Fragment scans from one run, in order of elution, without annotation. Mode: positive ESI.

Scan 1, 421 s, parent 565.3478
strong (>30%): 121.1047 160.8580 177.1118 179.1172 222.1221 270.3186 289.1573 291.2307 293.1789 336.2541 346.1137 362.3173 368.1025 369.1304 406.8531 545.2509 562.8607 563.3721

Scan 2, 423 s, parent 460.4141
strong (>30%): 121.0652 132.0542 162.1124 169.0526 193.1117 202.0977 203.1176 203.1431 205.0767 239.1146 257.8764 303.7511 312.9425 318.1715 341.1804 349.1660 402.2533 458.4161

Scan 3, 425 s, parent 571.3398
strong (>30%): 291.2322 293.1703 294.1753 301.1415 302.1425
medium (5-30%): 115.0303 205.1594 245.0790 247.2086 270.3153 290.2025 292.2285 297.2373 298.2436 345.2366 496.7053 498.1613 507.3185

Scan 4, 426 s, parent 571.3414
strong (>30%): 270.3159 291.2223 293.1737 294.1743 297.2382 301.1394 302.1407 485.3747
medium (5-30%): 162.9776 177.1115 199.1488 247.7688 292.2245 295.2194 301.1736 303.1475 308.1966 309.1652

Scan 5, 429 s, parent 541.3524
strong (>30%): 165.0882 179.0690 191.0070 194.9885 224.1792 265.1383 291.2318 293.1165 293.1765 301.1371 305.0599 350.1536 352.3954 371.1555 403.1795 507.3359 538.6013 538.9293

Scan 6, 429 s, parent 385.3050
strong (>30%): 99.0637 112.0885 134.0928 148.1107 149.1127 161.1355 194.1158 199.0813 212.0552 214.1558 226.9171 230.9918 269.0239 272.2917 273.3273 276.1232 300.8992 324.3391

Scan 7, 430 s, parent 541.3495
strong (>30%): 59.0321 123.0811 179.1142 241.1035 270.3110 276.1280 276.9289 283.2442 286.3107 290.0882 297.2284 299.1685 301.1374 311.2614 367.2211 432.7110 496.7179 498.3516

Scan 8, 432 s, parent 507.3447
strong (>30%): 123.0504 167.9823 168.0780 193.0144 198.0909 258.2801 268.9092 317.0817 349.1868 360.7192 365.8594 367.8646 446.2705 479.8602 491.3247 492.5550 505.3315 505.3751

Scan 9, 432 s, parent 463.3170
strong (>30%): 460.3966 461.4015
medium (5-30%): 91.0606 123.1101 130.0833 135.0503 155.0668 156.0777 185.1060 186.0902 189.0204 210.0741 294.3162 337.1642 343.8244 351.1331 369.9978 415.8089

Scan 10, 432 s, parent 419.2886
strong (>30%): 127.0378 143.0912 173.0962 173.1368 199.0894 202.1622 237.1085 250.1404 293.1364 294.1529 303.8821 304.2222 317.2022 334.1687 337.1953 349.2002 417.2590 417.3081

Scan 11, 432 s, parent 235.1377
strong (>30%): 91.0549 115.0541 129.0362 138.0978 148.1273 174.1412 175.1302 198.9210 201.1288 203.1341 217.1601 218.1643 233.1921
medium (5-30%): 107.0485 128.0681 156.0324 159.1181 161.0977

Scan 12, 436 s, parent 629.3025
strong (>30%): 548.3578 627.2831
medium (5-30%): 163.1504 207.0594 223.1642 241.1191 249.0832 261.1112 263.1240 276.2604 293.2870 336.2500 349.1826 352.1415 405.0121 418.9162 419.2299 553.2264

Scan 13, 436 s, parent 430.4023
strong (>30%): 311.2929
medium (5-30%): 123.0816 159.1132 175.0700 210.0342 230.1577 237.1151 279.1892 283.1774 312.3001 316.2040 319.1697 320.1732 329.1709 345.1069 346.8913 369.8645 430.3959

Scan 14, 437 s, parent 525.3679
strong (>30%): 104.1085 106.0466 151.1466 153.1301 220.1713 247.1583 256.1404 258.1863 276.2009 302.2023 310.1950 349.1637 351.1786 410.2641 459.2215 461.3010 462.1007 523.3775

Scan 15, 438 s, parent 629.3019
strong (>30%): 113.0619 293.1713 350.1832 359.2548 627.2861
medium (5-30%): 98.9745 191.0619 199.0840 251.1384 275.1266 282.1064 288.9097 301.1403 303.1369 341.1826 341.2279 415.7038 627.4030

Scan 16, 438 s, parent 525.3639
strong (>30%): 123.0837 157.1010 175.1304 184.0733 255.1028 258.2658 267.2834 292.1664 293.1675 313.1920 327.2055 347.2655 367.1515 380.1199 413.8676 414.2685 487.1299 495.8177

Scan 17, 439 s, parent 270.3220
strong (>30%): 99.0454 138.0908
medium (5-30%): 95.0869 100.0525 100.8565 103.0570 117.0712 155.0049 156.9762 171.9865 183.0295 183.0807 196.1127 198.2059 207.8072 223.0658 225.1066 242.2295

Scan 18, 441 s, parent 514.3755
strong (>30%): 117.0887 133.0877 157.1013 169.1976 175.1228 177.1117 253.0697 255.1591 258.2857 291.2152 297.2373 342.7302 376.2153 389.2487 422.3004 431.9874 511.3981 511.5576

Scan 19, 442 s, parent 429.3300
strong (>30%): 140.9852 147.0855 147.1144 151.1515 160.1266 166.9809 179.1037 188.1571 190.1307 272.8768 290.9366 315.1909 321.1562 323.1253 358.9494 361.4348 369.0001 394.4356

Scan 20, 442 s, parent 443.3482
strong (>30%): 137.0592 146.9383 163.1174 163.1581 165.0474 165.0893 181.1284 189.0482 219.1655 253.1107 277.1876 282.1068 297.2039 326.1771 341.2725 359.2285 365.1602 387.3997

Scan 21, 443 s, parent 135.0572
strong (>30%): 93.0564 107.0616 116.9336 119.0567 121.0879
medium (5-30%): 119.9793 122.0900

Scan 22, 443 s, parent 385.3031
strong (>30%): 108.0524 109.1018 121.1024 123.1126 139.0470 149.0958 153.0908 165.0525 177.1646 183.0542 194.1142 240.8690 246.0863 271.9834 291.1472 299.8957 302.0883 382.4406

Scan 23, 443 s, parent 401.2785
strong (>30%): 399.3031
medium (5-30%): 121.0959 145.1009 153.0588 165.1702 191.0622 196.8162 232.1411 256.2999 266.9130 279.2093 287.2042 291.1200 292.1431 296.2978 311.2547 311.2826 312.3082

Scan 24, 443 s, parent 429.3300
strong (>30%): 96.0873 119.0827 133.0670 147.1266 180.1388 215.9218 231.0101 259.0923 291.2219 311.1564 311.2934 315.2246 328.8426 337.0939 344.2646 352.3547 393.4324 410.4315

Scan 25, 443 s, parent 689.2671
strong (>30%): 124.0064 131.0611 164.9119 223.0900 376.3194 408.3557 531.9205 544.2827 545.2088 571.2173 574.2101 582.3004 602.2418 615.1973 629.2243 657.2191 658.2256 662.2675

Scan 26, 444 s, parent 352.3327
strong (>30%): 109.0976 111.0165 117.0671 142.1598 143.1606 145.1033 149.1201 179.0399 182.1263 206.9564 210.1930 235.0998 237.1213 246.1925 251.9469 268.7762 293.1475 301.2034

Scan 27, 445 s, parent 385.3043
strong (>30%): 73.0434 111.0796 135.0537 135.1162 137.1341 153.0492 173.0485 176.1099 179.1121 187.0670 195.1030 206.9969 231.1195 286.2644 339.0340 341.2658 345.0745 383.2241

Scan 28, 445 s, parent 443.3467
strong (>30%): 129.9949 133.1017 143.0847 166.0515 167.1459 201.1767 219.0835 239.9282 263.1226 267.1183 268.0853 309.0506 310.1712 333.2031 357.2365 370.8435 371.2409 372.7034

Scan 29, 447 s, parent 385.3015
strong (>30%): 99.0578 107.0822 121.1026 135.0481 137.1012 148.1083 155.0672 174.1154 203.1090 215.0569 223.8843 239.1268 248.0227 257.1002 259.1723 324.8986 327.2203 374.8959

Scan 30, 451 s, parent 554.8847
strong (>30%): 182.9144 207.0368 251.1297 276.2014 277.1778 279.1232 285.2684 302.2444 309.2114 326.6523 327.2533 376.6907 420.7032 490.2684 495.2830 511.3347 517.4286 554.8801

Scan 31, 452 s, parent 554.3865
strong (>30%): 117.0891 157.1013 158.1233 206.1470 221.1088 235.1427 266.1430 290.2058 290.2583 308.1831 340.3321 356.0483 359.2967 385.3070 465.3231 467.8393 497.4377 552.3071

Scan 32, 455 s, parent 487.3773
strong (>30%): 118.0940 154.1214 181.0851 207.0617 213.1633 219.1118 219.1796 234.8703 235.1331 281.0106 325.1669 377.2395 401.3224 409.1874 440.9883 455.3086 485.2800 485.3245

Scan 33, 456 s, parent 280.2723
strong (>30%): 95.0880 121.0256 149.0210 183.0132
medium (5-30%): 98.9724 105.0648 109.1004 111.0266 120.0879 123.0747 124.0038 125.0632 147.9843 150.0861 194.8769 215.8480 275.8761 277.0907

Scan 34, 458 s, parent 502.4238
strong (>30%): 144.1051 236.1510 257.0522 333.0823
medium (5-30%): 169.0473 203.0947 237.1518 293.1711 319.2550 336.1551 357.1753 373.1867 387.3877 421.2018 441.2527 445.3132 447.3652 484.4324

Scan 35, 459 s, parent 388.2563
strong (>30%): 121.1003 131.0885 148.1156 149.0216 149.0934 157.0214 176.1098 187.0858 210.1353 222.9236 237.0846 239.1685 276.1274 276.2077 277.2109 304.1883 318.3207 346.2766

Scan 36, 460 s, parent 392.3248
strong (>30%): 276.1931
medium (5-30%): 107.0843 145.1032 153.0695 188.0943 206.1459 262.1812 263.1807 264.1646 275.8902 276.7338 277.1937 281.1415 304.2242 319.1983 333.2765 344.2461 390.2685

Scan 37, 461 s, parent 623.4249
strong (>30%): 157.1037 186.1233 203.1828 263.1188 285.1369 296.1664 319.1823 325.1607 325.2827 335.1562 364.1910 364.2290 378.3723 397.1837 493.3618 545.3063 550.3000 579.1012

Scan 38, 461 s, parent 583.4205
strong (>30%): 115.0537 133.0808 158.9633 168.1016 199.1040 199.1489 218.0884 237.1182 243.1478 264.0591 268.9654 277.0995 302.2024 307.1844 337.1961 352.3173 581.2804 581.3505

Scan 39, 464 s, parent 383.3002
strong (>30%): 109.8825 111.0414 119.0890 127.0723 137.0379 139.1131 166.1227 167.1040 167.1452 209.0772 212.1244 229.0625 250.2180 267.0164 275.0472 278.8728 341.1738 344.9806

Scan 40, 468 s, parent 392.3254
strong (>30%): 262.1788
medium (5-30%): 149.0233 151.0415 157.0514 165.0884 182.0968 189.0127 205.0739 205.0967 233.1812 262.0192 277.1082 279.1230 303.2310 308.1585 331.1530 335.1746 389.2707

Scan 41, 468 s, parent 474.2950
strong (>30%): 164.9171 165.0807 165.0986 193.1311 202.1220 203.1257 238.1419 259.0604 275.1239 280.1581 292.2282 319.1736 337.1634 361.1929 364.1742 385.9674 414.2601 444.2937

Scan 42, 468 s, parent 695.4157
strong (>30%): 123.0442 172.1148 183.1027 259.8202 269.1320 280.1714 309.2040 314.1972 335.2256 362.9312 393.2430 408.8105 413.2612 413.3057 441.3285 446.8733 501.8374 689.3906

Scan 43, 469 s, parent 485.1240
strong (>30%): 111.0750 191.1058 197.0839 243.1411 245.0534 250.9616 265.8631 275.1925 285.1766 288.9839 353.0454 354.9252 371.7956 395.2258 397.1869 419.1600 441.2354 483.5448

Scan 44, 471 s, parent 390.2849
strong (>30%): 127.0433 135.0510 149.0210 178.9944 190.0756 203.0521 254.8900 280.9844 322.2133 325.2178 333.2057 334.1655 343.2162 388.2538 388.2812
medium (5-30%): 192.1667 276.9289 279.1292

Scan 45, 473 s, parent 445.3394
strong (>30%): 111.0396 123.0818 133.0694 137.1363 159.0331 170.1258 177.1118 193.1285 196.0659 205.1766 220.0830 262.2578 299.1897 313.2033 319.2199 332.2261 335.1529 445.3351

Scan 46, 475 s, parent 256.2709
strong (>30%): 44.9184 79.8775 101.9508 113.9610 117.1315 121.1022 124.9433 137.0963 145.9001 147.9846 162.1147 172.1093 183.0054 188.1104 195.9150 198.9128 203.9464 213.0707

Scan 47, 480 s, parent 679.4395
strong (>30%): 216.0884 225.1100 226.0486 226.2042 252.0320 286.3008 311.2299 325.1821 350.2617 389.2507 393.1519 399.2647 449.2924 524.2546 527.3626 528.3091 677.4275 679.4421

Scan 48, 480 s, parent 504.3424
strong (>30%): 133.0830 181.1177 192.1420 208.1290 213.1144 236.1210 263.1252 281.1414 289.8986 292.2688 375.2582 389.1918 403.3355 406.2146 423.2904 447.8243 448.3088 502.3799

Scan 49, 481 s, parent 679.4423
strong (>30%): 140.1399 193.1256 239.1669 321.2463 325.2756 327.1269 327.2709 343.1872 357.1418 368.1520 369.2986 376.3174 417.2155 449.2536 529.3531 543.4768 548.7465 590.4357

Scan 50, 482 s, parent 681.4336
strong (>30%): 314.2892 610.2622 679.4177
medium (5-30%): 103.0129 149.1348 274.9359 315.1684 319.0706 345.9066 368.1752 370.2327 371.1830 371.2712 545.2093 573.2590 616.4254 620.3911 636.3901

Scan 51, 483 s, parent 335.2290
strong (>30%): 95.0831 105.0752 117.0519 123.0793 123.1146 144.0811 148.1202 149.0713 168.0305 193.0810 203.0208 214.0130 219.1475 223.0570 224.1309 226.1232 310.3034 319.0521

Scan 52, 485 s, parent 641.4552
strong (>30%): 157.1206 175.1326 186.1217 195.8003 219.1293 221.1107 223.1456 274.1892 335.2164 376.3170 379.2037 389.2337 401.2025 409.8517 453.4802 510.4053 605.4521 638.4185

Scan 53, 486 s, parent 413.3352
strong (>30%): 107.0490 125.0521 130.0079 144.9398 154.0646 157.1207 161.0569 164.0844 164.9216 170.0810 179.1070 194.0915 240.1917 262.1826 289.1393 303.1573 342.8839 395.2032

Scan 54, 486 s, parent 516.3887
strong (>30%): 69.0077 109.0952 119.0846 133.1039 195.0521 207.2193 314.1398 341.2715 342.2429 344.1869 353.2471 360.8552 445.2451 456.3035 482.9431 488.3336 513.8244 514.5375

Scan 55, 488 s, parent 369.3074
strong (>30%): 111.0794 119.0892 128.0504 137.1268 156.9939 177.1725 217.1312 219.1748 233.1233 246.0831 257.1289 266.1038 303.1615 313.1396 314.1759 323.1822 324.2461 331.0514

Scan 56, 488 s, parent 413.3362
strong (>30%): 97.0633 125.0168 133.1037 136.1055 153.0550 160.0612 187.1510 227.1302 240.1950 248.0791 308.2212
medium (5-30%): 109.0664 123.1125 135.1136 169.0991 173.1136 237.0232 314.9807

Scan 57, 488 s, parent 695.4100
strong (>30%): 128.9529 137.0608 228.1993 295.1614 307.1494 335.2124 371.1557 372.2877 385.2558 416.8413 418.1549 452.8124 511.8246 523.2435 587.2382 593.1226 595.4321 692.4140

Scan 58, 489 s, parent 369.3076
strong (>30%): 109.1121 115.0792 124.0860 124.9878 128.0458 139.0374 143.9928 152.1195 157.0992 165.0932 246.1860 255.1379 282.2001 299.1950 312.0484 317.0255 324.3333 349.9487

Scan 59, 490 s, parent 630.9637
strong (>30%): 157.1085 175.1339 186.1189 215.1466 236.1597 279.1026 290.1628 299.0687 321.2245 329.2104 335.2253 351.2157 363.1734 445.2879 477.1225 564.3859 599.4743 629.4478

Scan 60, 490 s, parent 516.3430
strong (>30%): 86.0418 107.0862 165.0574 181.0562 220.1387 237.1057 248.1300 265.1402 266.1451 267.1403 325.0742 344.1806 417.3287 474.2488 513.3217 513.3682 513.5682 516.3378

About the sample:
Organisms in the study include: Acropora, Porites
Instrument: maXis
Study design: Coral holobionts on remote reef islands were sampled along transects across the interface with competing algae or other corals. Samples A to E run from coral, through the interaction zone, into the competitor. The study tests how self versus non-self interactions change the coral metabolome.
Preparation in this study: Tissue discs extracted in 70% methanol/30% water; Bruker maXis qTOF, water-acetonitrile gradient with 0.1% formic acid, 0.5 ml/min, positive mode data-dependent MS/MS.
Transect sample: E
Setting: Flint island
Material: coral or algae tissue disc
Extract: 70% methanol
Method: maXis qTOF positive mode
Study: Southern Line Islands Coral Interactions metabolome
